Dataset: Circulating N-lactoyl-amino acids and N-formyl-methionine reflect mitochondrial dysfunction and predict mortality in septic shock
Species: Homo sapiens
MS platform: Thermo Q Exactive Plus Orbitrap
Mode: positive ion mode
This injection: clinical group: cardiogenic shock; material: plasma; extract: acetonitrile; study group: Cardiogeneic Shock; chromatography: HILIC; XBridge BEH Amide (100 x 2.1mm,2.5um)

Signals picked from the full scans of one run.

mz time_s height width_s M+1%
846.637 89 3.2e5 5 -
98.984 89 3.1e5 5 -
313.237 89 3.1e5 5 -
858.599 89 2.8e5 5 -
764.557 89 2.7e5 5 -
876.680 89 2.7e5 7 -
88.399 89 2.5e5 5 -
191.164 89 2.3e5 5 -
840.623 89 2.3e5 6 -
704.493 89 2.2e5 5 -
227.164 89 2.2e5 8 -
776.558 89 2.2e5 5 -
205.097 89 2.1e5 6 -
198.128 89 2.1e5 7 -
261.112 89 2.1e5 5 -
301.118 89 2.0e5 5 -
92.843 89 2.0e5 5 -
777.564 89 2.0e5 7 -
874.665 89 1.7e5 7 -
872.652 89 1.7e5 5 -
155.143 89 1.6e5 5 -
855.570 89 1.5e5 8 -
774.541 89 1.4e5 6 -
690.151 89 1.1e5 8 -
92.037 89 6.3e4 8 -
90.176 90 9.1e5 5 -
89.728 90 8.8e5 5 -
84.507 90 7.4e5 5 -
804.552 90 7.1e5 6 59
363.216 90 6.1e5 7 -
89.952 90 5.3e5 6 -
820.583 90 5.0e5 6 74
662.025 90 4.7e5 7 -
850.667 90 4.2e5 7 66
85.397 90 3.6e5 7 -
85.173 90 3.3e5 6 -
325.248 90 3.1e5 6 -
86.726 90 2.8e5 5 -
251.185 90 2.6e5 5 -
778.537 90 1.9e5 6 -
628.426 90 1.8e5 6 -
85.508 90 1.7e5 5 -
85.284 90 1.4e5 5 -
86.096 90 1.2e5 9 -
87.286 91 9.9e5 7 -
672.452 91 5.8e5 7 69
650.438 91 3.7e5 9 72
750.543 91 2.4e5 5 -
885.257 91 1.9e5 8 -
795.572 91 1.9e5 6 -
752.557 91 1.5e5 7 -
878.697 91 1.3e5 7 -
87.510 93 1.1e6 9 11
694.465 93 9.2e5 8 70
768.553 93 8.5e5 9 74
764.521 93 6.6e5 8 49
770.565 93 6.3e5 8 47
98.984 93 5.9e5 13 -
86.096 93 3.7e5 15 -
184.067 93 3.3e5 11 -
716.557 93 3.1e5 6 -
84.060 93 2.9e5 6 -
754.538 93 2.7e5 6 -
111.117 93 2.7e5 6 -
800.613 93 2.4e5 7 -
298.143 93 2.1e5 5 -
794.568 93 1.9e5 7 -
90.091 93 1.7e5 33 -
899.261 93 1.6e5 6 95
90.289 93 1.4e5 5 -
740.523 94 1.0e6 6 37
718.572 94 6.6e5 8 55
527.366 94 4.7e5 6 72
766.537 94 4.6e5 7 57
81.393 94 4.2e5 7 -
189.639 94 4.1e5 8 -
84.730 94 3.6e5 8 -
152.070 94 2.5e5 5 -
724.527 94 2.2e5 7 -
81.504 94 1.7e5 5 -
505.352 94 1.6e5 5 -
189.890 94 1.5e5 6 -
571.393 95 9.2e5 7 59
125.000 95 7.0e5 9 -
431.315 95 6.3e5 7 -
549.379 95 6.3e5 6 64
135.101 95 4.1e5 9 -
130.065 95 4.0e5 11 -
742.536 95 3.9e5 8 68
177.112 95 2.1e5 5 -
758.626 96 1.0e6 11 47
637.431 96 1.0e6 6 62
615.420 96 9.9e5 6 55
706.537 96 9.5e5 7 50
593.405 96 9.1e5 6 73
716.522 96 8.3e5 7 52
783.518 96 6.4e5 7 51
159.101 96 4.0e5 7 -
718.537 96 3.7e5 7 -
720.552 96 3.4e5 7 -
193.143 96 3.1e5 5 -
195.087 96 3.1e5 6 -
720.588 96 3.0e5 7 -
798.565 96 3.0e5 5 -
547.218 96 2.9e5 9 -
772.547 96 2.1e5 8 -
84.505 96 2.0e5 6 -
81.617 96 1.7e5 6 -
929.285 96 1.6e5 13 -
659.445 97 1.1e6 5 -
146.063 97 1.0e6 5 -
914.596 97 1.0e6 6 76
776.578 97 1.0e6 6 60
660.102 97 9.6e5 6 80
557.040 97 9.5e5 6 103
633.994 97 9.1e5 4 -
428.375 97 9.1e5 4 32
674.443 97 8.9e5 5 126
681.457 97 8.6e5 5 68
673.527 97 7.5e5 5 39
77.949 97 6.8e5 5 -
689.119 97 6.6e5 6 111
936.608 97 6.0e5 5 119
703.794 97 5.6e5 4 -
615.070 97 5.5e5 4 -
538.482 97 5.0e5 5 -
725.483 97 5.0e5 5 82
629.746 97 4.8e5 5 84
592.396 97 4.5e5 5 93
747.497 97 4.4e5 6 88
607.070 97 4.4e5 4 67
422.326 97 4.3e5 4 -
769.509 97 4.3e5 5 -
781.511 97 4.2e5 6 83
612.358 97 4.2e5 4 -
760.641 97 4.2e5 8 -
700.411 97 4.2e5 5 -
542.365 97 4.1e5 6 89
636.422 97 4.0e5 5 -
585.719 97 4.0e5 6 90
382.131 97 4.0e5 6 -
715.469 97 3.9e5 6 78
803.520 97 3.9e5 5 -
447.274 97 3.7e5 5 -
693.458 97 3.7e5 6 68
737.483 97 3.7e5 9 68
816.620 97 3.7e5 18 51
814.037 97 3.7e5 5 -
825.535 97 3.6e5 6 110
425.261 97 3.4e5 5 -
256.300 97 3.4e5 4 -
847.548 97 3.4e5 7 108
454.389 97 3.3e5 5 -
680.448 97 3.2e5 5 -
671.444 97 3.1e5 5 -
644.420 97 2.9e5 6 102
744.437 97 2.9e5 4 -
615.244 97 2.7e5 6 -
718.804 97 2.6e5 5 -
84.281 97 2.5e5 12 -
835.547 97 2.5e5 6 -
792.023 97 2.5e5 6 -
869.560 97 2.4e5 5 93
571.044 97 2.4e5 6 -
688.446 97 2.2e5 5 -
540.498 97 2.1e5 7 -
857.561 97 1.8e5 7 -
87.622 97 1.4e5 8 -
904.589 98 1.0e6 5 53
757.621 98 9.7e5 5 -
627.534 98 8.8e5 5 42
809.650 98 7.9e5 6 50
396.310 98 7.9e5 5 -
464.282 98 7.4e5 8 -
78.173 98 6.6e5 5 -
517.330 98 6.4e5 5 -
472.217 98 5.6e5 5 -
783.635 98 5.0e5 5 -
727.573 98 4.3e5 5 43
600.395 98 4.2e5 7 114
500.304 98 3.8e5 5 -
958.621 98 3.8e5 5 153
799.667 98 3.4e5 7 -
482.293 98 2.9e5 5 -
149.023 98 2.5e5 111 -
887.563 98 2.4e5 6 -
980.632 98 2.4e5 6 82
818.637 98 2.0e5 24 -
199.107 98 1.9e5 9 -
480.344 100 9.0e5 6 27
365.232 100 6.9e5 13 -
550.385 100 2.8e5 8 -
548.370 100 2.8e5 9 -
330.246 100 2.7e5 5 -
589.301 100 2.5e5 5 -
302.150 100 1.7e5 6 -
331.248 100 1.7e5 5 -
358.295 101 1.0e6 5 20
392.278 101 3.7e5 6 -
570.356 101 3.6e5 6 -
156.102 101 2.2e5 13 -
782.165 101 1.8e5 6 -
182.081 101 1.4e5 7 -
164.070 101 1.1e5 5 -
780.455 102 7.5e5 6 -
806.471 102 4.5e5 5 -
192.105 102 2.5e5 13 -
510.392 102 2.4e5 5 -
811.850 102 1.5e5 7 -
536.371 102 1.5e5 5 -
699.781 102 1.4e5 6 87
670.430 102 1.2e5 6 -
844.652 102 1.1e5 15 -
819.639 102 9.7e4 13 -
855.541 102 8.1e4 7 -
876.682 102 7.6e4 14 -
438.321 102 7.4e4 5 -
526.292 103 1.0e6 6 29
508.376 103 7.6e5 5 32
542.322 103 7.4e5 6 25
366.263 103 6.2e5 5 -
302.214 103 5.9e5 5 -
554.392 103 4.2e5 6 -
804.454 103 3.9e5 5 -
508.339 103 3.7e5 6 -
442.352 103 3.4e5 5 -
578.390 103 3.0e5 11 -
991.671 103 2.7e5 4 -
528.309 103 2.0e5 5 -
124.083 103 1.4e5 5 -
482.324 104 1.0e6 6 27
518.321 104 9.0e5 7 37
416.316 104 1.4e5 5 -
480.308 105 9.4e5 6 23
482.360 105 6.9e5 6 27
300.134 105 4.3e5 27 -
330.263 105 4.2e5 7 -
130.086 105 2.0e5 12 -
416.336 105 1.6e5 5 -
154.086 105 1.1e5 11 -
97.040 105 9.7e4 44 -
340.248 107 5.6e5 7 21
179.128 107 2.2e5 14 -
184.060 107 2.1e5 11 -
132.102 107 1.2e5 12 -
139.086 107 1.1e5 18 -
111.055 107 1.1e5 31 -
195.113 107 1.1e5 7 -
141.066 107 6.4e4 5 -
845.655 107 6.4e4 12 -
191.081 107 5.7e4 10 -
279.159 107 5.5e4 14 -
468.308 108 5.5e5 8 19
454.292 108 4.2e5 7 23
414.321 108 2.0e5 6 -
366.235 108 1.4e5 13 -
717.589 108 5.9e4 7 -
113.071 108 5.8e4 8 -
424.341 109 8.6e5 6 28
904.590 109 3.4e5 7 -
128.107 109 1.7e5 13 -
100.064 109 1.4e5 8 -
169.133 109 8.9e4 36 -
146.060 109 8.3e4 20 -
787.661 109 7.6e4 25 -
95.085 109 6.6e4 13 -
118.065 109 4.9e4 8 -
129.066 109 4.7e4 7 -
675.542 110 9.7e5 7 35
398.326 110 5.8e5 6 23
464.282 110 4.8e5 10 -
238.165 110 3.8e5 11 -
517.330 110 3.8e5 17 -
627.533 110 2.7e5 7 -
500.304 110 2.3e5 10 35
673.527 110 1.8e5 7 40
482.293 110 1.7e5 16 -
144.102 110 1.3e5 12 -
225.999 110 1.3e5 16 -
175.034 110 1.2e5 14 -
874.784 110 1.1e5 37 -
102.055 110 1.0e5 13 -
422.326 110 8.5e4 6 -
358.277 110 8.4e4 5 -
759.631 110 7.9e4 17 -
815.690 110 7.8e4 10 -
725.555 110 6.6e4 16 -
906.598 110 6.4e4 7 -
124.076 110 5.5e4 7 -
599.248 110 5.3e4 14 -
293.070 110 5.3e4 7 -
86.060 111 5.9e5 10 -
101.073 111 5.5e5 10 -
141.102 111 3.4e5 11 -
72.081 111 2.5e5 63 -
370.243 111 2.2e5 17 -
589.301 111 2.1e5 21 -
394.295 111 2.0e5 10 -
605.236 111 1.7e5 14 40
149.071 111 1.4e5 12 -
82.065 111 9.1e4 7 -
356.261 111 8.4e4 5 -
603.533 111 6.9e4 7 -
458.295 111 6.2e4 8 -
723.540 111 5.9e4 6 -
301.145 111 5.7e4 7 -
591.316 111 5.4e4 5 -
305.186 111 5.0e4 6 -
169.097 111 4.7e4 6 -
372.310 113 4.8e5 8 18
218.092 113 4.3e5 14 14
145.076 113 1.1e5 16 -
214.141 113 8.7e4 21 -
641.308 113 8.7e4 8 -
174.149 113 8.1e4 7 -
587.285 113 7.0e4 8 -
135.080 113 5.0e4 10 -
119.085 113 4.8e4 11 -
314.148 113 4.7e4 10 -
358.295 114 2.3e5 22 -
100.109 114 1.9e5 13 -
100.088 114 1.4e5 8 -
392.278 114 1.3e5 17 -
875.787 114 8.2e4 23 -
205.086 114 5.0e4 8 -
349.139 115 2.6e5 22 21
100.043 115 1.1e5 7 -
207.058 115 1.0e5 13 -
518.170 115 9.9e4 24 -
89.059 115 9.5e4 17 -
187.144 115 8.7e4 10 -
181.072 115 8.7e4 13 -
744.301 115 7.1e4 23 -
223.133 115 5.2e4 8 -
72.488 116 1.6e5 6 -
224.037 116 1.6e5 19 -
178.089 116 1.2e5 13 -
190.089 116 7.8e4 7 -
409.183 116 7.3e4 12 -
550.386 116 7.2e4 22 -
126.012 116 6.0e4 10 -
576.222 116 5.4e4 6 -
123.055 117 8.2e5 11 -
175.086 117 7.2e5 16 10
242.150 117 2.1e5 6 -
369.282 117 2.1e5 23 -
133.101 117 1.9e5 16 -
158.060 117 1.2e5 16 -
143.074 117 1.2e5 10 -
161.018 117 1.0e5 10 -
173.071 117 8.0e4 31 -
239.149 119 8.6e5 12 11
283.175 119 6.2e5 15 15
256.175 119 2.8e5 15 -
480.344 119 2.0e5 24 30
298.096 119 1.8e5 17 -
541.261 119 1.7e5 19 -
99.055 119 1.4e5 94 -
673.339 119 1.3e5 22 -
585.289 119 1.3e5 17 -
453.209 119 1.2e5 15 -
497.235 119 1.2e5 17 -
212.149 119 9.2e4 10 -
217.104 119 9.1e4 7 -
566.364 120 5.1e5 19 -
327.201 120 3.7e5 13 16
264.196 120 3.4e5 17 20
371.227 120 1.8e5 16 -
141.066 120 1.5e5 11 -
455.248 120 1.1e5 18 -
415.253 120 1.1e5 16 -
566.320 120 8.4e4 10 -
876.798 120 7.9e4 37 -
82.052 120 5.2e4 17 -
115.050 121 3.8e5 12 -
89.060 121 1.9e5 13 -
411.222 121 1.6e5 17 -
525.288 121 1.4e5 16 -
133.086 121 1.2e5 16 -
459.280 121 9.9e4 13 -
208.113 121 9.6e4 10 -
590.304 121 8.0e4 17 -
337.142 121 7.6e4 19 -
435.261 121 7.6e4 24 -
317.056 121 7.4e4 35 -
316.180 121 6.2e4 8 -
554.392 121 6.1e4 8 -
181.037 122 2.6e5 10 -
244.190 122 1.8e5 22 -
188.139 122 1.5e5 10 -
185.137 122 1.2e5 8 -
91.054 122 1.2e5 25 -
285.155 122 1.1e5 6 -
713.334 122 7.7e4 18 -
76.076 122 6.0e4 11 -
177.112 122 5.4e4 12 -
151.096 124 8.2e5 11 -
125.107 124 7.0e5 12 -
307.137 124 3.7e5 10 -
212.118 124 2.6e5 19 -
